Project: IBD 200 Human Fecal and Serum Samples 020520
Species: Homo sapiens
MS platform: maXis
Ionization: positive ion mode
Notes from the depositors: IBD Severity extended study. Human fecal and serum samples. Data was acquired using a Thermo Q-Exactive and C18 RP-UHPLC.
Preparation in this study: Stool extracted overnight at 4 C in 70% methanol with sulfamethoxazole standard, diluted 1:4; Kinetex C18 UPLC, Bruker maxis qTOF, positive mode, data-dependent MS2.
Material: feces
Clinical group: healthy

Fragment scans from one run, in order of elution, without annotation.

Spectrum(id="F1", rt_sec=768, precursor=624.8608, mzs=[158.963, 181.082, 200.951, 216.923, 226.952, 413.975, 455.988, 477.992, 540.009, 541.008, 558.020, 559.011, 622.029, 623.029], intensities=[3, 3, 4, 9, 9, 2, 2, 3, 10, 2, 3, 2, 100, 16])

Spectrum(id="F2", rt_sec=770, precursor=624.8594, mzs=[90.978, 123.042, 158.963, 200.951, 216.923, 218.917, 226.950, 455.992, 475.992, 477.988, 540.006, 541.029, 558.017, 622.030, 623.029], intensities=[3, 2, 6, 4, 8, 3, 11, 2, 3, 5, 10, 2, 3, 100, 16])

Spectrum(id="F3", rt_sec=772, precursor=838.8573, mzs=[90.976, 123.039, 158.963, 179.069, 200.951, 207.145, 216.919, 226.952, 227.951, 235.093, 267.127, 277.101, 293.134, 294.941, 295.154, 327.151, 336.928, 362.923, 363.927, 377.202, 404.913, 430.914, 431.916, 483.254, 498.905, 566.898], intensities=[6, 9, 9, 9, 9, 6, 8, 100, 5, 6, 6, 6, 5, 30, 6, 5, 6, 42, 10, 4, 4, 74, 4, 4, 8, 6])

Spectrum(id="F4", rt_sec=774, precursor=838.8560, mzs=[90.977, 103.012, 123.043, 124.044, 132.991, 158.963, 181.086, 197.075, 200.946, 216.926, 218.920, 226.951, 227.955, 267.121, 294.935, 305.135, 307.151, 336.923, 352.895, 353.190, 362.925, 363.145, 363.926, 430.914, 498.893, 515.253, 566.893, 603.422], intensities=[7, 5, 10, 6, 7, 5, 4, 8, 4, 6, 4, 100, 5, 5, 15, 5, 6, 4, 7, 5, 65, 5, 7, 80, 14, 5, 8, 4])

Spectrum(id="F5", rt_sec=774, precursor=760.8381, mzs=[137.055, 149.051, 158.965, 195.093, 197.078, 200.951, 216.923, 226.951, 227.949, 243.098, 253.102, 271.112, 277.137, 294.939, 352.897, 354.895, 362.927, 367.171, 385.179, 389.220, 399.202, 420.880, 422.877, 488.877, 757.383, 757.607, 757.678, 758.662], intensities=[7, 5, 17, 6, 7, 17, 37, 100, 9, 5, 7, 5, 6, 11, 31, 11, 23, 7, 6, 5, 6, 21, 13, 10, 7, 5, 14, 7])

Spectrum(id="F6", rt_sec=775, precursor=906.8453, mzs=[90.977, 158.961, 195.102, 200.950, 209.075, 216.924, 226.951, 227.956, 237.112, 291.147, 294.939, 311.011, 351.176, 352.897, 362.924, 430.917, 434.947, 441.323, 479.251, 481.251, 498.900, 566.833, 566.885, 692.839, 702.854], intensities=[9, 11, 6, 21, 10, 8, 100, 7, 5, 6, 16, 7, 5, 11, 50, 72, 10, 5, 6, 5, 32, 6, 14, 6, 7])

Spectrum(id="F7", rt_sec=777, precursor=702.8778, mzs=[83.061, 90.975, 123.043, 158.963, 181.046, 195.096, 197.081, 209.075, 216.926, 226.951, 227.952, 237.109, 281.137, 294.940, 298.967, 336.924, 337.194, 353.153, 362.928, 363.928, 365.151, 430.919, 498.901, 641.587, 699.573, 700.353, 700.399], intensities=[3, 5, 6, 20, 3, 4, 3, 3, 3, 100, 8, 2, 4, 9, 4, 5, 3, 2, 17, 2, 4, 7, 2, 3, 5, 3, 3])

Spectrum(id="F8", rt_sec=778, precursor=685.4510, mzs=[123.038, 124.051, 158.965, 164.080, 175.030, 193.086, 200.951, 216.923, 218.921, 226.953, 237.113, 242.945, 267.122, 295.154, 311.146, 336.923, 347.073, 383.229, 410.863, 667.785, 683.623], intensities=[17, 9, 12, 10, 19, 13, 16, 43, 17, 100, 9, 9, 9, 11, 15, 13, 9, 9, 13, 13, 38])

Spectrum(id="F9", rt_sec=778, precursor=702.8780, mzs=[62.983, 90.975, 123.043, 153.055, 158.963, 200.950, 201.955, 216.923, 223.093, 226.951, 227.953, 237.111, 291.156, 294.937, 310.931, 324.147, 336.927, 362.922, 368.902, 430.913, 699.610, 701.343], intensities=[3, 2, 5, 2, 13, 2, 2, 2, 3, 100, 6, 2, 3, 3, 3, 3, 2, 12, 2, 6, 2, 2])

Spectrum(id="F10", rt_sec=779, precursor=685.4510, mzs=[83.011, 90.975, 123.042, 132.988, 151.117, 158.963, 163.075, 200.950, 211.093, 216.924, 218.921, 221.118, 225.071, 226.950, 234.122, 249.117, 267.119, 269.139, 274.882, 311.152, 323.140, 345.130, 357.192, 642.541, 683.638], intensities=[15, 32, 21, 14, 16, 21, 19, 26, 23, 82, 44, 14, 16, 100, 16, 16, 19, 17, 14, 15, 21, 17, 20, 14, 49])

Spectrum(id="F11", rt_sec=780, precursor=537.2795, mzs=[64.978, 83.058, 88.077, 90.978, 121.062, 123.039, 137.056, 158.967, 181.084, 195.098, 197.080, 200.953, 219.103, 221.117, 223.092, 235.132, 267.076, 283.259, 293.133, 295.155, 307.147, 311.297, 363.794, 409.223, 426.796], intensities=[12, 6, 8, 7, 6, 5, 8, 7, 14, 5, 6, 100, 5, 6, 8, 6, 6, 6, 5, 7, 6, 6, 6, 7, 6])

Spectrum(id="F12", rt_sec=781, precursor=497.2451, mzs=[83.061, 90.976, 123.040, 158.964, 161.020, 163.073, 167.069, 181.081, 193.085, 195.098, 201.128, 206.102, 225.110, 226.952, 237.109, 254.115, 311.149, 385.226, 495.249, 495.291], intensities=[16, 71, 15, 100, 5, 8, 5, 4, 4, 6, 4, 4, 4, 39, 8, 4, 7, 5, 4, 6])

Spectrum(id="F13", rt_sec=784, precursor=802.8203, mzs=[90.977, 137.055, 153.053, 158.964, 165.046, 181.085, 200.948, 216.920, 226.951, 265.169, 283.117, 293.138, 294.940, 311.150, 326.897, 336.928, 362.924, 378.915, 392.968, 394.889, 410.853, 420.894, 430.912, 464.899, 522.269, 530.909, 742.758, 799.667], intensities=[15, 6, 6, 12, 5, 12, 10, 12, 100, 5, 6, 5, 14, 6, 19, 15, 20, 10, 5, 11, 5, 6, 16, 6, 5, 6, 5, 6])

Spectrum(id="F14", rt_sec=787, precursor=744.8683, mzs=[83.060, 84.062, 158.966, 195.099, 200.952, 226.953, 294.941, 311.149, 336.929, 337.928, 362.927, 383.201, 404.915, 405.918, 410.864, 430.914, 446.899, 472.902, 473.905, 498.903, 540.890, 608.874, 719.865, 734.819, 741.558, 741.689, 742.380, 743.353], intensities=[45, 4, 6, 4, 19, 31, 6, 4, 100, 4, 9, 4, 63, 6, 5, 9, 4, 57, 10, 4, 27, 8, 4, 4, 4, 6, 4, 5])

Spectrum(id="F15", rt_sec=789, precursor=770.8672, mzs=[90.977, 123.040, 158.964, 200.953, 226.951, 227.953, 294.939, 362.925, 363.927, 363.954, 364.929, 430.912, 498.904, 566.885], intensities=[3, 2, 10, 3, 100, 6, 8, 36, 3, 2, 2, 25, 7, 4])

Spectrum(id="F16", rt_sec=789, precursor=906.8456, mzs=[90.979, 158.963, 226.952, 294.938, 315.114, 336.924, 362.925, 364.926, 430.914, 431.916, 432.916, 446.903, 498.902, 499.900, 504.861, 566.888, 568.911, 572.841, 582.898, 634.879, 640.831, 702.863, 708.917, 903.716], intensities=[5, 11, 92, 13, 3, 4, 76, 3, 100, 8, 3, 3, 46, 5, 4, 28, 3, 3, 3, 18, 4, 11, 3, 3])

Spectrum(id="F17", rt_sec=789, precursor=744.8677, mzs=[83.059, 90.974, 123.041, 137.057, 158.964, 171.065, 174.958, 200.952, 201.954, 209.077, 226.950, 268.952, 336.927, 362.932, 404.916, 405.911, 430.915, 446.901, 472.900, 582.888], intensities=[17, 4, 2, 2, 4, 3, 3, 100, 3, 2, 27, 2, 49, 5, 16, 3, 5, 3, 11, 2])

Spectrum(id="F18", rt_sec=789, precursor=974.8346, mzs=[158.962, 200.951, 226.952, 227.953, 294.942, 362.925, 363.936, 404.919, 420.880, 430.913, 431.917, 432.911, 472.902, 498.903, 499.903, 566.890, 567.909, 572.851, 634.876, 635.876, 640.831, 702.866, 703.878, 770.852, 771.871, 836.907, 838.832, 906.835], intensities=[11, 3, 62, 5, 16, 42, 5, 3, 4, 100, 9, 5, 3, 44, 3, 60, 5, 3, 26, 3, 3, 22, 6, 16, 3, 3, 7, 4])

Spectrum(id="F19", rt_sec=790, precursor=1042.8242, mzs=[123.040, 158.962, 216.922, 226.952, 294.937, 354.899, 362.926, 430.914, 431.925, 498.901, 566.888, 572.841, 608.875, 634.878, 635.874, 702.870, 703.859, 739.360, 770.859, 771.844, 776.827, 838.841, 906.832, 974.802], intensities=[6, 17, 9, 100, 7, 7, 50, 98, 8, 76, 94, 8, 6, 75, 7, 54, 6, 6, 44, 7, 6, 11, 19, 7])

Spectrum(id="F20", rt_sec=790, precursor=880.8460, mzs=[158.963, 200.951, 216.918, 226.951, 336.927, 338.933, 362.929, 404.917, 420.879, 430.912, 469.869, 472.900, 473.900, 498.901, 514.899, 540.890, 582.886, 606.845, 608.877, 650.859, 676.859, 718.855, 786.848], intensities=[9, 29, 11, 65, 100, 7, 19, 74, 7, 11, 5, 71, 10, 6, 6, 49, 7, 7, 20, 6, 12, 5, 5])

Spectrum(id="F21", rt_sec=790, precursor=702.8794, mzs=[90.976, 158.963, 200.951, 226.951, 227.953, 294.938, 362.926, 430.915], intensities=[7, 16, 2, 100, 3, 7, 17, 6])

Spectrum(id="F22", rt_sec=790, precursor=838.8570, mzs=[90.977, 158.964, 200.954, 226.951, 294.937, 362.926, 363.932, 364.926, 430.914, 431.915, 498.902, 566.890, 567.890, 634.866, 702.864], intensities=[7, 12, 4, 95, 16, 85, 6, 2, 100, 8, 22, 13, 3, 4, 3])

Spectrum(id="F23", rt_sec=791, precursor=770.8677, mzs=[90.977, 158.962, 226.951, 228.956, 294.938, 336.924, 362.927, 430.914, 498.893, 566.892], intensities=[4, 11, 100, 3, 8, 2, 38, 28, 4, 5])

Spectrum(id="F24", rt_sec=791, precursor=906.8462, mzs=[90.976, 158.963, 226.951, 227.955, 228.954, 294.937, 336.928, 362.927, 363.926, 378.926, 404.915, 430.913, 431.913, 432.920, 446.903, 470.973, 472.900, 473.901, 498.899, 499.900, 566.888, 567.904, 634.874, 702.867], intensities=[4, 12, 85, 2, 3, 15, 4, 54, 3, 2, 2, 100, 7, 3, 3, 2, 3, 2, 40, 2, 23, 3, 17, 8])

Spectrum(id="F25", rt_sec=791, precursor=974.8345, mzs=[90.975, 123.041, 158.963, 200.947, 226.951, 294.934, 309.168, 311.140, 336.927, 362.926, 430.915, 431.919, 432.921, 498.900, 566.889, 567.892, 572.853, 634.878, 635.896, 636.873, 702.861, 703.863, 770.850, 838.875, 974.836], intensities=[4, 3, 15, 3, 62, 9, 3, 3, 7, 59, 100, 5, 6, 47, 58, 5, 4, 13, 3, 4, 31, 7, 9, 4, 3])

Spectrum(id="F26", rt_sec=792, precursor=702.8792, mzs=[90.976, 158.963, 226.951, 227.955, 294.937, 362.927, 430.913], intensities=[5, 12, 100, 4, 8, 21, 8])

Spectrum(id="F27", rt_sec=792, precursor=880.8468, mzs=[90.976, 158.963, 181.087, 200.952, 226.952, 268.940, 307.155, 336.925, 337.938, 362.934, 404.914, 430.911, 446.906, 472.904, 473.909, 514.886, 515.892, 540.890, 541.889, 608.876, 632.947, 650.859, 676.860, 854.824], intensities=[8, 9, 4, 27, 53, 6, 4, 100, 9, 5, 79, 8, 5, 62, 5, 6, 4, 48, 6, 25, 4, 6, 6, 7])

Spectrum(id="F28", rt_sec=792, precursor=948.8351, mzs=[158.962, 200.950, 226.950, 227.950, 336.926, 337.925, 361.235, 362.923, 404.912, 430.911, 446.914, 472.902, 473.905, 498.904, 540.886, 541.893, 608.880, 609.901, 650.882, 676.866, 677.858, 744.869, 786.831, 922.805, 922.871], intensities=[20, 24, 60, 6, 100, 7, 6, 10, 68, 10, 5, 74, 7, 7, 74, 6, 34, 6, 6, 24, 5, 5, 7, 7, 6])

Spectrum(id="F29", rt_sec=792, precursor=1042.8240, mzs=[90.974, 170.941, 226.950, 294.934, 336.917, 362.924, 363.928, 364.935, 430.914, 431.915, 498.901, 499.905, 566.891, 567.895, 568.891, 572.849, 634.876, 635.877, 636.880, 702.862, 703.879, 770.850, 771.876, 838.848, 906.836], intensities=[6, 6, 77, 9, 6, 49, 7, 6, 88, 17, 100, 6, 89, 7, 6, 6, 53, 12, 10, 50, 11, 52, 6, 15, 7])

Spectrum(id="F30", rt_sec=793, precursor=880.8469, mzs=[90.975, 158.964, 200.950, 201.954, 213.111, 226.951, 294.940, 336.925, 337.927, 362.921, 404.914, 405.919, 430.914, 472.904, 473.902, 474.908, 514.895, 540.891, 608.880, 650.851, 676.860, 718.857], intensities=[11, 17, 64, 6, 8, 58, 10, 100, 11, 22, 75, 7, 15, 77, 6, 7, 5, 45, 32, 8, 11, 10])

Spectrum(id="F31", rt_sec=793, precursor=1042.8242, mzs=[90.976, 226.950, 336.929, 362.925, 430.913, 472.923, 498.903, 566.893, 567.896, 608.920, 634.872, 635.873, 702.866, 703.868, 704.856, 770.857, 838.846], intensities=[6, 49, 5, 46, 100, 6, 63, 69, 13, 5, 45, 10, 54, 5, 8, 26, 15])

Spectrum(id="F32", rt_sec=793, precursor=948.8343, mzs=[90.977, 158.963, 200.952, 226.951, 271.111, 283.111, 336.931, 362.920, 404.917, 430.906, 472.902, 540.887, 541.887, 608.873, 676.867, 744.844, 854.822, 922.823], intensities=[7, 23, 6, 53, 5, 6, 43, 12, 51, 5, 98, 100, 6, 53, 23, 9, 5, 6])

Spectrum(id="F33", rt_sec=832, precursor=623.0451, mzs=[125.991, 290.928, 331.952, 333.947, 351.961, 373.965, 393.971, 413.977, 415.972, 455.987, 457.983, 475.995, 477.989, 478.988, 540.007, 541.008, 558.016, 559.018], intensities=[4, 5, 9, 5, 6, 5, 20, 13, 13, 19, 6, 19, 33, 4, 100, 9, 32, 5])

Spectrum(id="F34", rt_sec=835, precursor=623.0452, mzs=[289.943, 331.955, 333.948, 351.959, 393.970, 413.975, 415.973, 455.987, 457.982, 475.994, 477.989, 478.985, 540.006, 541.007, 558.016], intensities=[6, 7, 5, 8, 20, 10, 12, 16, 6, 18, 33, 5, 100, 11, 33])

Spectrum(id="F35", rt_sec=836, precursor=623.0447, mzs=[289.941, 331.951, 353.956, 393.970, 395.965, 413.977, 415.972, 455.989, 457.982, 475.990, 477.989, 478.987, 540.005, 541.006, 558.017], intensities=[5, 7, 5, 19, 4, 13, 14, 16, 5, 23, 36, 4, 100, 13, 32])
